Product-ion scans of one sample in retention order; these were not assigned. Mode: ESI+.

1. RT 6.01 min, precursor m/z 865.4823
108.8621 ... 11, 109.0265 ... 33, 127.0376 ... 25, 128.0412 ... 15, 139.0389 ... 15, 169.0476 ... 51, 229.0719 ... 14, 271.0731 ... 8, 289.0885 ... 100, 290.0974 ... 14, 291.0851 ... 7, 409.3355 ... 10, 427.3533 ... 11, 429.3790 ... 7, 445.3722 ... 8, 449.1975 ... 8, 622.0278 ... 12, 718.8788 ... 13

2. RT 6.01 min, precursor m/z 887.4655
127.0360 ... 5, 316.1650 ... 5, 416.2695 ... 6, 436.2730 ... 7, 454.3246 ... 12, 455.2989 ... 5, 457.8584 ... 4, 476.2759 ... 6, 510.3283 ... 5, 564.1833 ... 5, 584.1871 ... 5, 624.2939 ... 6, 676.8106 ... 6, 694.8383 ... 5, 735.3527 ... 5, 741.0317 ... 5, 827.6935 ... 5, 887.4730 ... 100

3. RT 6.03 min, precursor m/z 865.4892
81.0312 ... 14, 109.0292 ... 23, 127.0345 ... 24, 169.0509 ... 45, 170.0225 ... 11, 170.0524 ... 15, 178.1115 ... 12, 187.0631 ... 12, 211.0249 ... 9, 229.0686 ... 41, 289.0905 ... 100, 290.0919 ... 10, 345.2848 ... 10, 436.3018 ... 14, 437.1935 ... 11, 454.2769 ... 10, 553.5631 ... 12, 622.0239 ... 13

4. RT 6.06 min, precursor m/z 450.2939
140.0672 ... 3, 142.0241 ... 3, 173.0248 ... 2, 198.0473 ... 2, 278.2863 ... 5, 279.2832 ... 3, 282.2754 ... 15, 296.2939 ... 5, 313.1990 ... 3, 313.2723 ... 100, 314.2773 ... 6, 376.2026 ... 2, 393.2386 ... 5, 436.2752 ... 6, 450.2920 ... 17

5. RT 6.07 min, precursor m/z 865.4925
109.0274 ... 17, 127.0372 ... 22, 169.0486 ... 67, 187.0616 ... 8, 188.0667 ... 10, 229.0640 ... 31, 230.0793 ... 11, 289.0602 ... 19, 289.0910 ... 100, 290.0982 ... 15, 343.1055 ... 10, 409.3391 ... 11, 427.3622 ... 8, 428.3559 ... 7, 454.2778 ... 8, 544.2064 ... 7, 622.0297 ... 13, 678.8696 ... 7

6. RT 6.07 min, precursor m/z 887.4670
83.0850 ... 4, 220.1486 ... 5, 279.1805 ... 4, 327.0594 ... 4, 389.9775 ... 5, 443.1070 ... 5, 461.1253 ... 6, 480.2015 ... 5, 494.1429 ... 4, 522.2734 ... 5, 611.3002 ... 5, 657.7373 ... 5, 709.1915 ... 5, 733.3951 ... 4, 752.3778 ... 5, 828.4550 ... 5, 831.4745 ... 4, 887.4749 ... 100

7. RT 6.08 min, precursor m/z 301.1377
85.1019 ... 5, 97.0985 ... 5, 123.1177 ... 5, 124.0738 ... 5, 153.0828 ... 6, 172.9765 ... 6, 193.1574 ... 6, 246.9905 ... 4, 247.1405 ... 6, 255.8841 ... 4, 261.1786 ... 6, 282.2019 ... 4, 282.2648 ... 9, 282.3134 ... 14, 283.1237 ... 5, 284.2844 ... 5, 299.2569 ... 5, 301.1385 ... 100

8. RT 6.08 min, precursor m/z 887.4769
106.0507 ... 9, 187.0998 ... 9, 219.0133 ... 8, 313.2717 ... 25, 377.1718 ... 8, 409.7382 ... 9, 431.1952 ... 12, 443.1131 ... 14, 461.1165 ... 10, 498.2532 ... 11, 503.3229 ... 10, 569.1761 ... 8, 641.8762 ... 9, 644.0182 ... 12, 679.4828 ... 8, 767.4124 ... 11, 790.4446 ... 8, 887.4750 ... 100

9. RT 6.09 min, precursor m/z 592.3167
124.0754 ... 7, 180.1014 ... 18, 213.0961 ... 5, 273.1202 ... 6, 273.1567 ... 9, 299.1362 ... 7, 301.1505 ... 100, 302.1541 ... 11, 303.1631 ... 27, 304.1755 ... 12, 334.1837 ... 5, 343.1640 ... 25, 344.1671 ... 5, 449.1889 ... 6, 466.2287 ... 10, 468.2430 ... 5, 523.8902 ... 6, 592.3248 ... 10

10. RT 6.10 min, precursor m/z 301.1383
81.0454 ... 8, 95.0850 ... 8, 109.0989 ... 9, 163.9957 ... 15, 172.9494 ... 8, 183.1357 ... 8, 193.0722 ... 6, 207.0893 ... 8, 213.9608 ... 7, 220.0239 ... 8, 231.0170 ... 6, 240.2495 ... 9, 246.0806 ... 7, 271.2755 ... 9, 279.1117 ... 7, 282.2890 ... 14, 299.3124 ... 12, 301.1378 ... 100

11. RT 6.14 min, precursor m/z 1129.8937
149.1308 ... 3, 163.1466 ... 4, 169.1217 ... 3, 177.1631 ... 3, 195.1371 ... 4, 223.1674 ... 3, 249.1836 ... 6, 263.1987 ... 5, 323.2714 ... 5, 341.2807 ... 11, 359.2921 ... 100, 360.2955 ... 28, 361.2989 ... 3, 735.5874 ... 7, 736.5945 ... 4, 753.5976 ... 30, 754.6037 ... 17, 755.6014 ... 4

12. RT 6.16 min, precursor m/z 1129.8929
135.1142 ... 3, 149.1321 ... 4, 163.1456 ... 5, 203.1774 ... 2, 209.1515 ... 5, 223.1681 ... 4, 249.1870 ... 3, 263.1980 ... 4, 323.2732 ... 4, 341.2818 ... 7, 342.2802 ... 3, 359.2926 ... 100, 360.2956 ... 28, 735.5844 ... 7, 736.5906 ... 5, 753.5956 ... 41, 754.6025 ... 18, 755.6022 ... 5

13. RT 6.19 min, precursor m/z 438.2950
85.0979 ... 3, 142.0221 ... 3, 155.0094 ... 5, 198.0510 ... 4, 250.0698 ... 4, 266.1484 ... 3, 266.2819 ... 46, 267.2879 ... 17, 268.2608 ... 4, 268.2929 ... 4, 284.2929 ... 17, 285.2957 ... 5, 299.2563 ... 21, 353.1821 ... 4, 364.2603 ... 5, 420.2884 ... 8, 421.2843 ... 7, 438.2930 ... 100

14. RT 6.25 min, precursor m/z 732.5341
103.0394 ... 3, 364.2825 ... 36, 365.2794 ... 8, 366.1357 ... 5, 390.1679 ... 4, 391.1113 ... 4, 391.2450 ... 100, 392.2468 ... 23, 392.3469 ... 3, 393.2395 ... 4, 393.2661 ... 4, 438.2848 ... 3, 447.1058 ... 4, 447.2748 ... 3, 469.0004 ... 3, 515.1025 ... 4, 631.6191 ... 4, 663.3521 ... 3

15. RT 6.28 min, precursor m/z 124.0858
122.0422 ... 6, 124.0862 ... 100

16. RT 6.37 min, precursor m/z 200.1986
101.0400 ... 3, 109.1006 ... 4, 116.9610 ... 4, 127.1437 ... 4, 128.9516 ... 6, 131.0001 ... 5, 137.0566 ... 3, 139.1453 ... 5, 145.1052 ... 4, 155.9762 ... 3, 163.1467 ... 4, 175.9860 ... 3, 182.1923 ... 11, 192.1480 ... 4, 200.1979 ... 100

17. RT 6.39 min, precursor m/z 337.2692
93.0651 ... 4, 108.9571 ... 3, 119.0864 ... 4, 137.1326 ... 4, 149.1372 ... 2, 151.0748 ... 3, 154.9454 ... 3, 244.2342 ... 4, 246.9942 ... 3, 260.1021 ... 3, 277.1060 ... 3, 277.1870 ... 3, 277.2136 ... 4, 284.9428 ... 4, 334.7718 ... 3, 335.2481 ... 3, 335.3138 ... 3, 337.2681 ... 100

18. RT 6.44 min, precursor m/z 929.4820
181.0501 ... 2, 272.1203 ... 2, 311.0630 ... 2, 332.1007 ... 3, 371.0899 ... 2, 425.1045 ... 3, 449.1707 ... 2, 503.1431 ... 3, 545.0138 ... 2, 634.1256 ... 2, 753.4458 ... 2, 869.4767 ... 6, 870.4559 ... 4, 871.4545 ... 2, 882.9815 ... 2, 888.5170 ... 2, 927.6107 ... 4, 929.4809 ... 100

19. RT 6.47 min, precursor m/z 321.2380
79.0580 ... 4, 81.0675 ... 3, 95.0867 ... 3, 105.0679 ... 5, 113.0584 ... 16, 119.0583 ... 5, 119.0903 ... 4, 136.9284 ... 4, 154.9362 ... 5, 159.1072 ... 4, 175.1496 ... 4, 197.1471 ... 5, 223.1520 ... 4, 263.1932 ... 5, 297.7070 ... 4, 308.2034 ... 4, 319.2516 ... 12, 321.2368 ... 100

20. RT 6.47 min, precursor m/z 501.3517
153.1271 ... 8, 162.0539 ... 8, 162.0953 ... 9, 183.0560 ... 9, 220.1401 ... 10, 313.2803 ... 13, 355.2107 ... 16, 372.2620 ... 10, 394.0674 ... 9, 418.1988 ... 16, 458.9429 ... 8, 459.2497 ... 29, 460.2542 ... 8, 475.8071 ... 11, 481.2891 ... 11, 482.8529 ... 9, 498.7421 ... 8, 501.3528 ... 100

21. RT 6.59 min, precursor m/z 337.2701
90.0200 ... 2, 95.0870 ... 2, 121.1010 ... 2, 135.1165 ... 2, 137.0279 ... 2, 172.9019 ... 2, 195.1239 ... 2, 223.0414 ... 2, 234.9033 ... 2, 237.0621 ... 2, 267.1271 ... 2, 282.1289 ... 2, 287.1613 ... 2, 297.2800 ... 3, 317.1655 ... 2, 318.2141 ... 2, 335.2067 ... 2, 337.2690 ... 100

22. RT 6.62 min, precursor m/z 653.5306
147.8202 ... 9, 168.0417 ... 6, 177.0355 ... 7, 321.1685 ... 9, 337.0985 ... 15, 337.2009 ... 9, 337.2685 ... 97, 338.1052 ... 21, 338.2657 ... 13, 339.1874 ... 7, 339.2498 ... 100, 340.2520 ... 14, 341.2501 ... 12, 375.2552 ... 10, 383.2720 ... 9, 389.0832 ... 6, 501.2617 ... 7, 647.9943 ... 6

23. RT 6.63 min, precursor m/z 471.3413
111.0775 ... 9, 117.0388 ... 8, 135.0807 ... 7, 147.1181 ... 7, 155.0121 ... 8, 173.0173 ... 11, 243.9631 ... 7, 299.2576 ... 60, 311.0924 ... 9, 327.2877 ... 9, 328.2906 ... 21, 373.2328 ... 10, 395.2589 ... 7, 404.2979 ... 9, 423.1692 ... 16, 427.2827 ... 9, 431.3572 ... 9, 471.3414 ... 100

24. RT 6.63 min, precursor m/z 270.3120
85.0993 ... 10, 126.0351 ... 5, 149.0129 ... 5, 173.1320 ... 4, 177.0036 ... 6, 205.0309 ... 6, 215.1600 ... 5, 224.9326 ... 4, 230.1409 ... 6, 231.1160 ... 5, 235.0537 ... 4, 237.7304 ... 7, 248.1322 ... 4, 270.3147 ... 100

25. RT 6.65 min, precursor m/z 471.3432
155.0072 ... 15, 210.9691 ... 8, 225.2228 ... 7, 229.0410 ... 8, 263.0146 ... 9, 299.2538 ... 83, 300.2613 ... 18, 315.0387 ... 7, 327.2882 ... 29, 334.9962 ... 8, 394.1995 ... 12, 405.2802 ... 9, 450.8062 ... 7, 451.3000 ... 9, 453.2456 ... 7, 454.2675 ... 9, 469.8380 ... 7, 471.3460 ... 100

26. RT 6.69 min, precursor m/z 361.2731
107.0876 ... 34, 111.1176 ... 53, 161.1340 ... 55, 190.9561 ... 36, 202.0678 ... 57, 225.1991 ... 47, 245.0802 ... 66, 258.8683 ... 40, 271.1703 ... 38, 283.1353 ... 47, 285.1021 ... 53, 287.0881 ... 40, 294.8606 ... 45, 317.1992 ... 60, 319.2048 ... 49, 327.2625 ... 38, 327.7370 ... 49, 359.3517 ... 100

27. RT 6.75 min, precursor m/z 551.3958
95.0860 ... 8, 167.0247 ... 11, 197.1218 ... 11, 206.1272 ... 6, 238.9702 ... 5, 260.1544 ... 5, 263.2349 ... 12, 337.2047 ... 58, 338.2101 ... 14, 355.2223 ... 7, 356.2242 ... 4, 374.1567 ... 4, 374.2569 ... 100, 374.7582 ... 47, 375.2637 ... 8, 375.7682 ... 6, 389.2197 ... 5, 394.2387 ... 5

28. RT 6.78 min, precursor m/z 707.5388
113.1340 ... 7, 182.0563 ... 8, 184.0746 ... 29, 189.1147 ... 6, 206.0973 ... 7, 301.1577 ... 8, 310.2287 ... 7, 317.2058 ... 8, 334.1808 ... 6, 340.3168 ... 8, 353.2631 ... 57, 355.2760 ... 11, 377.2644 ... 100, 378.2363 ... 10, 378.2731 ... 10, 566.5530 ... 16, 671.4564 ... 7, 707.5425 ... 7

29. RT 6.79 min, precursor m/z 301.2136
123.1163 ... 8, 175.1516 ... 9, 180.0993 ... 9, 224.0384 ... 9, 226.1814 ... 6, 257.0807 ... 5, 258.2823 ... 6, 259.1055 ... 7, 281.7826 ... 5, 283.2835 ... 9, 284.2638 ... 10, 287.1487 ... 6, 299.0036 ... 8, 299.0598 ... 5, 299.2264 ... 11, 301.2108 ... 100

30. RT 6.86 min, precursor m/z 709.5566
337.1039 ... 45, 337.2463 ... 4, 338.1022 ... 11, 339.2960 ... 8, 363.7723 ... 4, 373.2537 ... 5, 393.1666 ... 5, 393.2094 ... 5, 393.2612 ... 100, 394.2596 ... 20, 395.2456 ... 4, 395.2721 ... 6, 471.3404 ... 4, 566.5411 ... 4, 566.5676 ... 6, 573.4870 ... 4, 673.3433 ... 4, 707.4965 ... 4

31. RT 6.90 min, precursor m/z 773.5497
123.0467 ... 7, 162.9970 ... 7, 184.0795 ... 7, 241.0658 ... 8, 291.9213 ... 7, 328.9953 ... 7, 393.2633 ... 100, 394.2583 ... 12, 400.2816 ... 7, 400.8951 ... 7, 403.2781 ... 33, 404.2934 ... 24, 405.2530 ... 14, 406.9868 ... 10, 457.3558 ... 7, 502.3785 ... 8, 510.3846 ... 7, 725.0217 ... 8

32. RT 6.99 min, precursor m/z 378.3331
80.9521 ... 5, 82.9440 ... 8, 133.0847 ... 6, 149.0612 ... 8, 177.1058 ... 10, 184.0721 ... 12, 195.1223 ... 8, 208.1043 ... 10, 249.1786 ... 7, 263.9608 ... 6, 279.0556 ... 6, 311.1816 ... 16, 321.0895 ... 6, 329.1733 ... 9, 329.1993 ... 21, 333.1930 ... 6, 334.0013 ... 9, 378.3326 ... 100

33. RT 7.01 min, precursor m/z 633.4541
121.0735 ... 6, 124.9428 ... 5, 180.0987 ... 6, 241.0209 ... 5, 255.1219 ... 6, 299.1919 ... 5, 300.2039 ... 5, 329.0466 ... 5, 345.1514 ... 5, 364.9764 ... 5, 379.2834 ... 9, 416.2562 ... 6, 480.2859 ... 5, 494.4977 ... 8, 508.9576 ... 5, 628.6755 ... 6, 630.2557 ... 5, 633.4528 ... 100

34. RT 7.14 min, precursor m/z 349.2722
89.0476 ... 7, 121.0992 ... 7, 140.0689 ... 5, 141.1679 ... 6, 175.0859 ... 5, 191.1541 ... 5, 205.0320 ... 4, 205.1034 ... 4, 237.1402 ... 6, 243.0887 ... 7, 278.0473 ... 6, 323.1673 ... 6, 331.2055 ... 6, 344.7437 ... 4, 347.0982 ... 7, 347.3530 ... 4, 349.2704 ... 100

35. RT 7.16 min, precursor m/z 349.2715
95.0852 ... 3, 129.0928 ... 3, 161.1274 ... 3, 185.0942 ... 3, 232.1327 ... 4, 248.0264 ... 4, 264.1660 ... 4, 308.1439 ... 5, 327.0776 ... 3, 330.2520 ... 3, 333.2976 ... 7, 337.3390 ... 5, 347.1063 ... 3, 347.2139 ... 3, 347.2845 ... 3, 349.2704 ... 100

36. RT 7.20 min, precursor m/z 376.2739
81.0701 ... 19, 83.0865 ... 20, 111.1208 ... 23, 149.0592 ... 21, 169.0118 ... 18, 177.1735 ... 24, 193.0867 ... 25, 215.1891 ... 29, 245.1465 ... 21, 265.2548 ... 24, 280.1622 ... 29, 283.2615 ... 29, 292.2937 ... 20, 333.1801 ... 21, 339.2930 ... 53, 341.2785 ... 28, 357.2276 ... 19, 376.2778 ... 100

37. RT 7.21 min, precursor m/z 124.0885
107.0633 ... 4, 124.0871 ... 100

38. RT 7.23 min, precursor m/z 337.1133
76.0401 ... 25, 97.0634 ... 34, 155.0088 ... 29, 161.9885 ... 30, 170.9984 ... 42, 176.9878 ... 44, 189.0039 ... 25, 192.9637 ... 38, 193.0382 ... 27, 197.1874 ... 39, 211.0613 ... 27, 241.0799 ... 25, 255.1600 ... 58, 267.0880 ... 33, 275.8952 ... 30, 292.2612 ... 100, 293.2683 ... 51, 319.1903 ... 30

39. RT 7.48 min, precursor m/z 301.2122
83.0484 ... 3, 84.0887 ... 3, 86.1077 ... 3, 95.0877 ... 4, 98.1080 ... 3, 103.0768 ... 3, 117.0821 ... 3, 188.1788 ... 3, 221.2356 ... 4, 240.2333 ... 9, 242.0885 ... 3, 257.2530 ... 6, 258.2511 ... 34, 259.2539 ... 13, 264.2006 ... 3, 276.2619 ... 18, 284.0361 ... 3, 301.2111 ... 100

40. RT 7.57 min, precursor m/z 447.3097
82.9460 ... 10, 89.0592 ... 18, 109.0982 ... 10, 122.0258 ... 7, 128.9485 ... 10, 133.0035 ... 11, 140.0668 ... 13, 162.0921 ... 11, 197.2010 ... 9, 300.9341 ... 8, 305.1639 ... 8, 345.2220 ... 9, 363.3740 ... 8, 389.2315 ... 16, 403.2731 ... 8, 445.2372 ... 23, 445.3736 ... 9, 447.3099 ... 100

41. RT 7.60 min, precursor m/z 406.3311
83.9519 ... 4, 113.0856 ... 3, 127.0474 ... 3, 147.1138 ... 6, 171.0146 ... 4, 184.0724 ... 6, 195.1185 ... 4, 239.0389 ... 4, 339.1873 ... 4, 351.1854 ... 4, 357.2071 ... 3, 357.2334 ... 4, 360.3219 ... 17, 391.1917 ... 4, 403.0884 ... 4, 404.1437 ... 3, 404.3088 ... 4, 406.3328 ... 100

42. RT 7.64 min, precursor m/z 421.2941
137.0643 ... 7, 140.0710 ... 10, 163.1490 ... 7, 184.8861 ... 11, 191.0177 ... 6, 199.1512 ... 7, 233.1130 ... 6, 239.1602 ... 6, 255.0668 ... 8, 323.2513 ... 6, 349.1645 ... 6, 353.2722 ... 7, 365.2165 ... 7, 419.2036 ... 7, 419.2463 ... 6, 419.3099 ... 7, 419.3484 ... 12, 421.2915 ... 100

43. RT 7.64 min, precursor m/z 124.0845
83.0597 ... 4, 124.0872 ... 100

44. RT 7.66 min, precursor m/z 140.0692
80.9510 ... 9, 114.0892 ... 13, 117.9745 ... 5, 140.0673 ... 100

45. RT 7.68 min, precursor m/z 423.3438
95.0853 ... 35, 125.8993 ... 50, 129.0683 ... 45, 141.9978 ... 34, 153.0026 ... 63, 155.0071 ... 71, 171.1127 ... 42, 173.1371 ... 32, 180.9912 ... 66, 185.1397 ... 32, 232.1819 ... 35, 232.9800 ... 32, 243.0509 ... 42, 271.1702 ... 35, 385.2334 ... 39, 421.2271 ... 63, 421.3003 ... 100, 421.3671 ... 69

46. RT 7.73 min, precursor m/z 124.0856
83.0608 ... 2, 115.9667 ... 2, 124.0863 ... 100

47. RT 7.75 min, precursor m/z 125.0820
83.0564 ... 20, 84.0704 ... 13, 93.0741 ... 21, 96.0799 ... 15, 125.0850 ... 100

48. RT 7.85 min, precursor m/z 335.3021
109.0653 ... 27, 125.0716 ... 29, 148.1038 ... 20, 149.0627 ... 25, 179.1789 ... 23, 293.2360 ... 28, 296.1492 ... 32, 297.0169 ... 20, 309.9068 ... 36, 328.9113 ... 25, 333.1715 ... 33, 333.2386 ... 30, 335.3060 ... 100

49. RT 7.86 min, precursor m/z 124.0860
115.9725 ... 3, 124.0872 ... 100

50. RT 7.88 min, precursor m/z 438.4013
154.9920 ... 39, 155.0119 ... 33, 158.9561 ... 34, 162.1270 ... 93, 166.0802 ... 64, 169.0704 ... 33, 173.0179 ... 37, 175.0291 ... 33, 177.0842 ... 44, 183.1172 ... 39, 222.8288 ... 61, 299.2649 ... 100, 300.2637 ... 69, 371.1582 ... 36, 374.2061 ... 31, 426.3525 ... 33, 432.2144 ... 67, 436.7867 ... 31

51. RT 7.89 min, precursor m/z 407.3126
83.0840 ... 5, 91.9778 ... 3, 137.1308 ... 5, 184.0712 ... 8, 239.1646 ... 4, 242.8555 ... 3, 271.2481 ... 3, 300.8175 ... 4, 305.2487 ... 4, 327.6621 ... 4, 329.2697 ... 4, 339.1342 ... 5, 344.7481 ... 6, 361.3210 ... 3, 366.1015 ... 3, 367.1897 ... 6, 405.1706 ... 7, 407.3151 ... 100

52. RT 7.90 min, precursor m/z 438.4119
80.9491 ... 7, 87.0383 ... 8, 90.9777 ... 7, 123.0423 ... 9, 150.1259 ... 7, 162.9062 ... 8, 180.1035 ... 9, 184.8843 ... 8, 190.0209 ... 8, 198.0559 ... 7, 267.2892 ... 7, 299.2441 ... 13, 300.2680 ... 7, 307.8340 ... 7, 341.2974 ... 11, 347.1437 ... 8, 436.3871 ... 14, 438.4108 ... 100

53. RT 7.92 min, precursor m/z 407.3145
123.0809 ... 4, 125.0532 ... 4, 184.0723 ... 6, 186.1012 ... 4, 202.9949 ... 4, 221.1199 ... 6, 222.0834 ... 4, 239.9922 ... 4, 264.2599 ... 6, 265.2581 ... 5, 279.1624 ... 5, 292.8704 ... 5, 305.2544 ... 10, 305.8262 ... 4, 351.2365 ... 5, 360.3474 ... 6, 388.2013 ... 4, 407.3164 ... 100

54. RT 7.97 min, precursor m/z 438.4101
112.0388 ... 6, 126.0310 ... 7, 150.1272 ... 6, 185.1308 ... 6, 222.9754 ... 6, 223.0360 ... 5, 266.2796 ... 9, 271.0593 ... 6, 280.2971 ... 7, 284.8134 ... 6, 299.1809 ... 6, 299.2571 ... 11, 351.0703 ... 5, 378.4582 ... 7, 394.3930 ... 5, 436.2789 ... 6, 436.3958 ... 8, 438.4045 ... 100

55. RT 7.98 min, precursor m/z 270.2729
79.0533 ... 78, 130.0608 ... 75, 180.9209 ... 100, 195.1023 ... 72, 215.1216 ... 94, 230.1329 ... 75, 235.1222 ... 53, 251.2009 ... 78

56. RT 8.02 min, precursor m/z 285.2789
83.0837 ... 7, 84.0790 ... 8, 89.0595 ... 12, 93.0697 ... 15, 97.0635 ... 14, 98.1035 ... 8, 131.1071 ... 7, 145.1210 ... 11, 163.1594 ... 11, 173.1543 ... 12, 174.1509 ... 7, 201.1811 ... 7, 215.2053 ... 10, 219.1954 ... 11, 247.2429 ... 8, 251.9140 ... 11, 279.9005 ... 10, 285.2795 ... 100

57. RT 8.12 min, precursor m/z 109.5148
88.0076 ... 45, 95.0642 ... 46, 97.0110 ... 94, 98.9477 ... 30, 106.0140 ... 100

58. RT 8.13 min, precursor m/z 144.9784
104.0475 ... 12, 121.9662 ... 100, 131.9585 ... 6, 133.9565 ... 6, 144.9796 ... 20

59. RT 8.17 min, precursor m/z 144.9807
104.0438 ... 10, 120.9422 ... 6, 121.9439 ... 5, 121.9670 ... 100, 123.9667 ... 10, 129.0272 ... 5, 131.9636 ... 9, 144.9839 ... 5

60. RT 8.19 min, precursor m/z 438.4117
123.1160 ... 8, 132.0726 ... 6, 135.0030 ... 7, 151.0343 ... 5, 184.1586 ... 6, 187.0240 ... 6, 195.9698 ... 6, 197.1339 ... 6, 201.1298 ... 6, 201.1448 ... 7, 271.1040 ... 5, 284.8282 ... 5, 301.0043 ... 7, 310.2407 ... 6, 384.2963 ... 6, 386.3673 ... 5, 436.3790 ... 14, 438.4084 ... 100

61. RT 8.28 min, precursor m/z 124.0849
97.0723 ... 1, 116.9742 ... 1, 124.0870 ... 100

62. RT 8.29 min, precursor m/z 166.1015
110.0840 ... 5, 124.0877 ... 81, 125.0708 ... 22, 125.0882 ... 23, 148.0838 ... 6, 149.0710 ... 5, 151.0179 ... 6, 166.0979 ... 100

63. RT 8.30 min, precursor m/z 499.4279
107.9718 ... 10, 158.9640 ... 15, 162.9057 ... 17, 173.8778 ... 10, 184.8883 ... 10, 238.9822 ... 9, 242.2307 ... 8, 242.8524 ... 9, 285.8183 ... 15, 286.8178 ... 13, 302.8170 ... 8, 333.0092 ... 8, 362.9264 ... 11, 481.4265 ... 9, 482.4162 ... 14, 483.3665 ... 11, 497.3603 ... 14, 499.4254 ... 100

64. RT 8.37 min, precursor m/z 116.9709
74.9370 ... 26, 92.9460 ... 37, 97.0091 ... 34, 116.9702 ... 100

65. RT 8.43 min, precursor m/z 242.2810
83.0824 ... 7, 90.9805 ... 9, 104.0426 ... 5, 110.0824 ... 8, 138.1268 ... 7, 154.9460 ... 7, 169.0232 ... 6, 172.1060 ... 6, 173.9874 ... 6, 184.8901 ... 5, 185.8909 ... 11, 242.2829 ... 100

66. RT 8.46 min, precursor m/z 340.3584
75.0553 ... 7, 83.0843 ... 5, 88.0771 ... 6, 95.0877 ... 6, 169.0325 ... 5, 170.9617 ... 5, 179.0338 ... 5, 238.0230 ... 6, 265.2203 ... 4, 280.8815 ... 6, 302.8156 ... 7, 318.9158 ... 5, 322.3224 ... 4, 325.2005 ... 4, 337.1046 ... 4, 338.1088 ... 7, 338.3398 ... 10, 340.3611 ... 100

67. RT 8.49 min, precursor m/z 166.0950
83.0571 ... 7, 84.0432 ... 3, 93.0717 ... 4, 107.0604 ... 3, 124.0876 ... 70, 125.0692 ... 8, 125.0875 ... 5, 148.0909 ... 5, 150.0586 ... 3, 151.0160 ... 5, 166.0978 ... 100

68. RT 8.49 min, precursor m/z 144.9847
85.0394 ... 3, 87.0178 ... 2, 104.0524 ... 5, 121.9646 ... 100, 131.9591 ... 14, 132.9662 ... 4

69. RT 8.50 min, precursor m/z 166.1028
121.9692 ... 6, 124.0874 ... 100, 125.0776 ... 8, 151.0148 ... 4

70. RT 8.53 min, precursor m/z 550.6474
142.9333 ... 18, 149.1357 ... 31, 184.8878 ... 41, 185.1169 ... 18, 208.1271 ... 17, 249.0611 ... 16, 253.0457 ... 17, 282.2862 ... 23, 295.0991 ... 18, 298.3488 ... 100, 299.3502 ... 57, 384.0764 ... 16, 390.3418 ... 18, 433.3499 ... 23, 456.8643 ... 24, 508.4738 ... 30, 511.8823 ... 17, 544.0537 ... 19

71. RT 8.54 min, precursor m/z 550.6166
128.9535 ... 20, 134.0713 ... 21, 140.0696 ... 22, 188.0119 ... 21, 244.1666 ... 25, 287.8100 ... 26, 295.2762 ... 20, 298.3441 ... 100, 299.3535 ... 36, 331.9666 ... 26, 382.7411 ... 22, 402.7501 ... 24, 404.0607 ... 21, 404.4901 ... 24, 416.8650 ... 19, 421.7692 ... 22, 548.4181 ... 29, 548.5704 ... 22

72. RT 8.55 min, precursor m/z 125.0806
83.0621 ... 22, 84.0415 ... 8, 85.0396 ... 11, 97.8801 ... 12, 115.9605 ... 6, 125.0845 ... 100

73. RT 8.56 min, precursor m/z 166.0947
81.0426 ... 2, 83.0651 ... 5, 84.0449 ... 5, 84.0610 ... 2, 106.0682 ... 4, 107.0549 ... 3, 124.0875 ... 55, 125.0774 ... 7, 147.0897 ... 3, 148.0913 ... 2, 166.0978 ... 100

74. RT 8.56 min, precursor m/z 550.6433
184.8894 ... 56, 187.0568 ... 39, 189.1255 ... 40, 190.9053 ... 40, 205.0868 ... 71, 267.2662 ... 42, 277.2298 ... 55, 296.2674 ... 60, 298.3458 ... 100, 299.3471 ... 65, 310.2143 ... 42, 342.7709 ... 47, 342.7991 ... 47, 343.2232 ... 40, 351.2679 ... 52, 400.6826 ... 47, 414.9790 ... 45, 547.2725 ... 65

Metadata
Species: Homo sapiens
Mass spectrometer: impact
Study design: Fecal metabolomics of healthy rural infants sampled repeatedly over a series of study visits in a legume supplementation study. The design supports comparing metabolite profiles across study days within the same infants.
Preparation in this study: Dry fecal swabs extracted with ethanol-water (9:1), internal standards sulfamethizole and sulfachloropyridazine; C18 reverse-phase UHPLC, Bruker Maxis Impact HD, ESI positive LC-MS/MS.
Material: feces
Extract: ethanol-water (9:1)
Time: day 18
Method: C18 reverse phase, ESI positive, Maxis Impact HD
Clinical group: healthy
Study: Malawi Legume Study
